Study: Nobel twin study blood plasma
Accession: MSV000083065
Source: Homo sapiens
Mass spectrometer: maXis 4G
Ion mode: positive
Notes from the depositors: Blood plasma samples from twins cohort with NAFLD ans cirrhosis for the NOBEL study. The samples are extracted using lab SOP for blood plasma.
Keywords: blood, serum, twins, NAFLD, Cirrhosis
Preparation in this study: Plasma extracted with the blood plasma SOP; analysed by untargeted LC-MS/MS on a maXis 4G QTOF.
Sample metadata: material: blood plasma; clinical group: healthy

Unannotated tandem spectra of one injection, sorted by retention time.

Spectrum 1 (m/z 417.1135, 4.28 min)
95.050; I=6 / 101.026; I=7 / 113.053; I=6 / 128.988; I=6 / 130.065; I=6 / 166.057; I=7 / 170.057; I=6 / 171.106; I=6 / 215.125; I=10 / 228.033; I=78 / 246.045; I=92 / 247.046; I=18 / 264.055; I=76 / 264.135; I=11 / 265.061; I=15 / 266.958; I=6 / 287.077; I=7 / 291.197; I=6 / 379.119; I=7 / 389.985; I=6 / 415.182; I=6 / 417.114; I=100

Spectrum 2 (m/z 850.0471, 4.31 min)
164.969; I=8 / 228.906; I=5 / 238.953; I=7 / 254.960; I=6 / 319.927; I=6 / 354.977; I=6 / 356.225; I=6 / 388.031; I=5 / 452.251; I=5 / 470.183; I=6 / 585.115; I=5 / 629.928; I=7 / 655.963; I=6 / 675.973; I=10 / 684.730; I=6 / 693.997; I=8 / 720.163; I=6 / 795.370; I=6 / 808.002; I=100 / 808.996; I=35 / 820.707; I=5 / 850.043; I=10

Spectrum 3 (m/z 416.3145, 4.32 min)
125.056; I=2 / 137.078; I=2 / 154.000; I=2 / 165.089; I=2 / 190.090; I=2 / 201.043; I=2 / 226.106; I=2 / 240.121; I=2 / 241.106; I=2 / 243.115; I=2 / 271.141; I=3 / 273.968; I=2 / 279.122; I=2 / 283.119; I=2 / 285.953; I=2 / 299.139; I=49 / 300.147; I=7 / 301.141; I=3 / 313.835; I=2 / 406.180; I=2 / 414.157; I=2 / 416.317; I=100

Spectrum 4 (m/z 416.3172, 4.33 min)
109.079; I=2 / 123.990; I=2 / 133.032; I=3 / 197.106; I=3 / 212.129; I=4 / 223.084; I=3 / 225.107; I=4 / 226.105; I=4 / 229.087; I=2 / 234.057; I=3 / 239.119; I=4 / 258.138; I=3 / 271.144; I=6 / 281.130; I=4 / 299.139; I=59 / 300.144; I=13 / 301.140; I=4 / 303.130; I=2 / 369.042; I=2 / 385.981; I=2 / 414.682; I=3 / 416.316; I=100

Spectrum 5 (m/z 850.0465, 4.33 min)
229.917; I=5 / 238.957; I=5 / 248.918; I=8 / 291.119; I=5 / 299.919; I=10 / 324.111; I=5 / 355.981; I=6 / 428.827; I=6 / 431.123; I=5 / 431.949; I=10 / 466.857; I=7 / 472.974; I=5 / 521.694; I=6 / 543.958; I=6 / 598.240; I=5 / 640.880; I=6 / 692.947; I=5 / 699.531; I=7 / 758.936; I=5 / 807.994; I=100 / 809.000; I=30 / 810.046; I=6

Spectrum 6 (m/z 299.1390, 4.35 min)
85.029; I=10 / 99.080; I=4 / 111.117; I=5 / 112.122; I=4 / 139.113; I=7 / 146.059; I=5 / 171.061; I=8 / 173.055; I=4 / 197.110; I=7 / 210.115; I=6 / 211.126; I=9 / 225.107; I=11 / 238.111; I=4 / 239.118; I=6 / 240.128; I=6 / 241.107; I=4 / 241.147; I=9 / 242.086; I=5 / 271.151; I=8 / 284.113; I=5 / 297.173; I=5 / 299.141; I=100

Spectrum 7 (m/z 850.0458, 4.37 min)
86.097; I=9 / 132.994; I=9 / 246.923; I=24 / 247.920; I=10 / 301.117; I=11 / 317.935; I=15 / 368.776; I=10 / 384.243; I=9 / 432.104; I=11 / 455.078; I=11 / 471.960; I=11 / 579.737; I=13 / 614.020; I=9 / 675.978; I=12 / 700.649; I=10 / 705.800; I=9 / 759.208; I=11 / 807.998; I=100 / 808.990; I=12 / 846.419; I=9 / 847.197; I=9 / 850.045; I=45

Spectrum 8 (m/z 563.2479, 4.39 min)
86.098; I=6 / 122.070; I=9 / 123.116; I=8 / 179.094; I=7 / 198.911; I=7 / 199.023; I=20 / 213.046; I=7 / 216.983; I=7 / 224.100; I=7 / 268.030; I=8 / 320.394; I=10 / 329.217; I=12 / 337.059; I=7 / 359.120; I=8 / 387.211; I=55 / 387.305; I=7 / 388.215; I=16 / 389.207; I=7 / 416.130; I=7 / 545.161; I=7 / 550.106; I=7 / 563.249; I=100

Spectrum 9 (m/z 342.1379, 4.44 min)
158.921; I=4 / 159.078; I=7 / 160.089; I=15 / 188.075; I=4 / 193.068; I=100 / 194.072; I=10 / 195.066; I=9 / 235.081; I=26 / 236.082; I=5 / 253.091; I=67 / 254.090; I=10 / 264.025; I=4 / 286.078; I=4 / 300.119; I=4 / 301.101; I=7 / 307.084; I=4 / 324.122; I=7 / 325.113; I=15 / 327.111; I=4 / 331.218; I=5 / 340.061; I=8 / 342.137; I=53

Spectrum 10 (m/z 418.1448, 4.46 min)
104.052; I=9 / 136.996; I=11 / 150.055; I=11 / 197.070; I=11 / 233.088; I=14 / 239.116; I=12 / 242.081; I=16 / 271.095; I=40 / 282.167; I=9 / 283.078; I=10 / 287.140; I=15 / 299.141; I=100 / 300.136; I=13 / 311.136; I=9 / 324.152; I=10 / 329.088; I=11 / 331.117; I=18 / 340.166; I=22 / 363.125; I=13 / 401.123; I=13 / 416.345; I=14 / 418.150; I=93

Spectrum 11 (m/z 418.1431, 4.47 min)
183.087; I=13 / 209.110; I=10 / 216.101; I=9 / 227.119; I=11 / 247.138; I=9 / 254.068; I=10 / 254.130; I=9 / 256.064; I=12 / 281.064; I=9 / 285.108; I=13 / 287.138; I=21 / 295.097; I=10 / 298.102; I=10 / 299.140; I=42 / 313.102; I=19 / 315.133; I=12 / 328.120; I=11 / 331.111; I=43 / 374.150; I=14 / 396.932; I=11 / 401.119; I=24 / 418.142; I=100

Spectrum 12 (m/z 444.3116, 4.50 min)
80.951; I=4 / 123.078; I=4 / 196.849; I=3 / 200.947; I=4 / 236.840; I=3 / 236.988; I=4 / 249.186; I=3 / 253.137; I=4 / 260.132; I=5 / 261.002; I=5 / 295.030; I=3 / 299.141; I=11 / 302.049; I=3 / 316.934; I=4 / 371.291; I=4 / 400.315; I=4 / 416.995; I=3 / 421.920; I=4 / 424.137; I=4 / 430.343; I=5 / 442.233; I=4 / 444.314; I=100

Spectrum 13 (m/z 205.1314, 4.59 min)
76.032; I=16 / 84.961; I=15 / 86.099; I=22 / 103.056; I=17 / 107.055; I=15 / 110.977; I=18 / 144.001; I=11 / 144.991; I=8 / 146.963; I=11 / 156.073; I=20 / 163.114; I=100 / 164.110; I=16 / 167.025; I=16 / 171.017; I=11 / 178.117; I=23 / 181.039; I=14 / 181.061; I=21 / 181.990; I=24 / 182.096; I=7 / 186.990; I=15 / 188.072; I=14 / 205.129; I=55

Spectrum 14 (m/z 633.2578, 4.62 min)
133.090; I=18 / 174.094; I=13 / 184.077; I=25 / 189.102; I=12 / 206.088; I=12 / 243.114; I=13 / 255.117; I=37 / 283.105; I=25 / 286.126; I=17 / 289.110; I=13 / 299.148; I=20 / 301.121; I=39 / 303.137; I=17 / 323.150; I=17 / 333.148; I=100 / 402.105; I=17 / 433.034; I=15 / 450.231; I=12 / 455.138; I=13 / 492.391; I=12 / 497.222; I=12 / 617.187; I=12

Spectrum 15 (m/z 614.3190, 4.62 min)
151.079; I=22 / 168.070; I=28 / 184.069; I=32 / 188.090; I=20 / 205.097; I=20 / 215.060; I=21 / 269.126; I=18 / 277.183; I=19 / 278.180; I=21 / 289.062; I=18 / 307.191; I=19 / 328.828; I=18 / 359.251; I=24 / 430.124; I=18 / 438.291; I=59 / 439.290; I=20 / 498.094; I=18 / 498.577; I=19 / 518.899; I=18 / 534.730; I=26 / 566.529; I=18 / 614.320; I=100

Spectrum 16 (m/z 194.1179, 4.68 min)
89.058; I=8 / 93.068; I=8 / 100.988; I=7 / 107.052; I=7 / 133.063; I=4 / 135.004; I=9 / 135.045; I=34 / 141.061; I=11 / 147.066; I=6 / 148.969; I=6 / 167.032; I=5 / 169.074; I=7 / 169.118; I=7 / 170.066; I=5 / 170.970; I=6 / 171.032; I=5 / 174.974; I=7 / 176.056; I=7 / 183.091; I=7 / 188.984; I=6 / 190.992; I=5 / 194.117; I=100

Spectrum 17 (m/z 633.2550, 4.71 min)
119.088; I=20 / 131.120; I=19 / 173.036; I=20 / 190.084; I=22 / 199.081; I=19 / 209.156; I=19 / 210.088; I=25 / 227.084; I=28 / 227.118; I=27 / 241.096; I=22 / 255.115; I=55 / 267.073; I=19 / 271.095; I=20 / 285.121; I=30 / 292.158; I=20 / 295.894; I=21 / 299.151; I=33 / 301.119; I=60 / 304.132; I=20 / 315.134; I=33 / 333.147; I=100 / 581.249; I=20

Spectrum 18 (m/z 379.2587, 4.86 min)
79.054; I=12 / 125.094; I=11 / 128.157; I=10 / 130.054; I=10 / 147.078; I=27 / 153.998; I=11 / 161.101; I=11 / 173.989; I=10 / 181.083; I=15 / 184.942; I=15 / 205.058; I=17 / 233.045; I=18 / 233.194; I=100 / 234.197; I=22 / 243.059; I=11 / 255.099; I=11 / 262.025; I=14 / 275.124; I=10 / 302.092; I=12 / 316.216; I=11 / 332.073; I=10 / 377.101; I=13

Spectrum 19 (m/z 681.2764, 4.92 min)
133.053; I=20 / 219.115; I=18 / 233.017; I=20 / 234.080; I=21 / 256.119; I=20 / 276.168; I=19 / 277.132; I=18 / 280.089; I=18 / 299.141; I=97 / 300.146; I=57 / 320.073; I=20 / 429.172; I=100 / 430.175; I=32 / 431.168; I=22 / 486.275; I=20 / 489.314; I=18 / 505.269; I=20 / 506.254; I=22 / 523.279; I=18 / 550.231; I=21 / 605.988; I=18 / 677.121; I=21

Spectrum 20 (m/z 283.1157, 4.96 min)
132.088; I=12 / 134.062; I=11 / 153.962; I=15 / 169.048; I=35 / 175.010; I=16 / 177.086; I=12 / 189.092; I=19 / 194.915; I=16 / 194.995; I=16 / 200.098; I=14 / 203.039; I=18 / 205.129; I=19 / 206.973; I=12 / 213.051; I=15 / 223.094; I=16 / 227.109; I=12 / 234.077; I=17 / 239.154; I=17 / 247.239; I=14 / 249.195; I=14 / 265.091; I=19 / 283.117; I=100

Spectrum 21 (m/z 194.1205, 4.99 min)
107.048; I=12 / 118.955; I=5 / 123.033; I=6 / 133.100; I=25 / 135.043; I=47 / 143.954; I=13 / 149.095; I=16 / 151.065; I=14 / 152.051; I=14 / 152.928; I=12 / 162.054; I=9 / 163.935; I=5 / 172.973; I=18 / 175.114; I=12 / 185.958; I=16 / 189.057; I=15 / 194.118; I=100

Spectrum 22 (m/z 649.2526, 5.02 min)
241.098; I=24 / 243.056; I=26 / 266.109; I=23 / 281.123; I=24 / 282.120; I=22 / 287.142; I=25 / 299.145; I=53 / 301.119; I=20 / 303.127; I=19 / 325.121; I=100 / 326.132; I=40 / 327.128; I=32 / 331.120; I=20 / 340.127; I=22 / 503.193; I=20 / 514.184; I=50 / 515.199; I=19 / 529.211; I=24 / 631.247; I=31 / 633.256; I=21 / 647.272; I=41 / 649.256; I=73

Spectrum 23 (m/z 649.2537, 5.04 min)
182.072; I=26 / 199.128; I=25 / 231.112; I=33 / 241.097; I=44 / 255.116; I=76 / 261.112; I=24 / 267.118; I=25 / 270.115; I=37 / 297.107; I=24 / 297.132; I=24 / 298.823; I=24 / 299.139; I=41 / 300.144; I=38 / 301.121; I=70 / 313.129; I=31 / 314.123; I=33 / 325.120; I=100 / 329.151; I=40 / 342.154; I=53 / 514.187; I=45 / 647.006; I=31 / 647.259; I=55

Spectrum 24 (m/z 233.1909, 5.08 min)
84.961; I=8 / 135.080; I=7 / 143.004; I=8 / 145.022; I=5 / 149.070; I=7 / 150.984; I=7 / 156.142; I=10 / 160.073; I=4 / 163.032; I=10 / 169.079; I=5 / 172.107; I=10 / 174.973; I=7 / 175.109; I=10 / 189.131; I=13 / 191.023; I=5 / 192.169; I=4 / 208.972; I=8 / 216.029; I=7 / 217.145; I=8 / 233.189; I=100

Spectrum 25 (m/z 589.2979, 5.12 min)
136.922; I=18 / 137.061; I=10 / 142.937; I=15 / 157.008; I=11 / 157.085; I=17 / 175.035; I=10 / 182.950; I=11 / 196.945; I=10 / 197.131; I=17 / 204.979; I=10 / 217.034; I=10 / 243.036; I=10 / 379.293; I=10 / 407.117; I=11 / 411.487; I=10 / 413.213; I=10 / 413.270; I=100 / 414.275; I=11 / 443.139; I=16 / 512.654; I=11 / 587.313; I=20 / 589.294; I=89

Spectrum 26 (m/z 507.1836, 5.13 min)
135.118; I=13 / 136.925; I=23 / 154.931; I=20 / 184.072; I=19 / 190.957; I=21 / 252.187; I=14 / 261.136; I=12 / 307.089; I=11 / 329.167; I=13 / 331.187; I=24 / 343.137; I=17 / 345.174; I=20 / 425.124; I=12 / 441.111; I=14 / 443.143; I=100 / 444.155; I=17 / 450.950; I=12 / 453.322; I=11 / 460.129; I=15 / 461.159; I=15 / 464.134; I=15 / 505.203; I=59

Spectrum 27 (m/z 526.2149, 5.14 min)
116.991; I=20 / 117.996; I=20 / 136.922; I=25 / 159.119; I=24 / 177.947; I=42 / 226.131; I=23 / 253.198; I=32 / 263.126; I=22 / 311.204; I=24 / 314.779; I=22 / 327.163; I=53 / 363.181; I=25 / 425.144; I=52 / 443.138; I=100 / 461.151; I=27 / 466.155; I=27 / 471.125; I=25 / 483.087; I=26 / 484.168; I=30 / 496.771; I=23 / 501.179; I=21 / 502.168; I=38

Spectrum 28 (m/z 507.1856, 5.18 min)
134.026; I=28 / 154.936; I=20 / 171.052; I=26 / 172.944; I=20 / 195.103; I=26 / 197.083; I=22 / 215.025; I=23 / 277.095; I=27 / 327.163; I=20 / 334.178; I=20 / 339.168; I=26 / 374.963; I=20 / 384.768; I=21 / 398.892; I=25 / 407.117; I=28 / 408.117; I=30 / 427.115; I=25 / 443.134; I=54 / 444.138; I=29 / 449.074; I=20 / 462.156; I=22 / 505.214; I=100

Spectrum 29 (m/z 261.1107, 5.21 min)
128.063; I=6 / 135.947; I=7 / 146.860; I=6 / 148.127; I=6 / 149.024; I=6 / 149.936; I=2 / 166.036; I=7 / 179.008; I=4 / 194.989; I=8 / 202.110; I=6 / 215.105; I=5 / 217.073; I=7 / 219.924; I=6 / 220.030; I=6 / 220.757; I=5 / 230.092; I=6 / 240.082; I=6 / 261.109; I=100

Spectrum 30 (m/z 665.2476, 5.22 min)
132.082; I=16 / 187.087; I=28 / 188.071; I=83 / 215.076; I=15 / 231.077; I=12 / 231.112; I=17 / 232.086; I=25 / 233.093; I=35 / 234.101; I=15 / 245.124; I=14 / 253.100; I=14 / 269.093; I=21 / 270.094; I=12 / 285.131; I=16 / 315.101; I=51 / 315.136; I=73 / 316.139; I=13 / 333.113; I=100 / 334.110; I=18 / 425.136; I=15 / 487.174; I=14 / 529.203; I=31
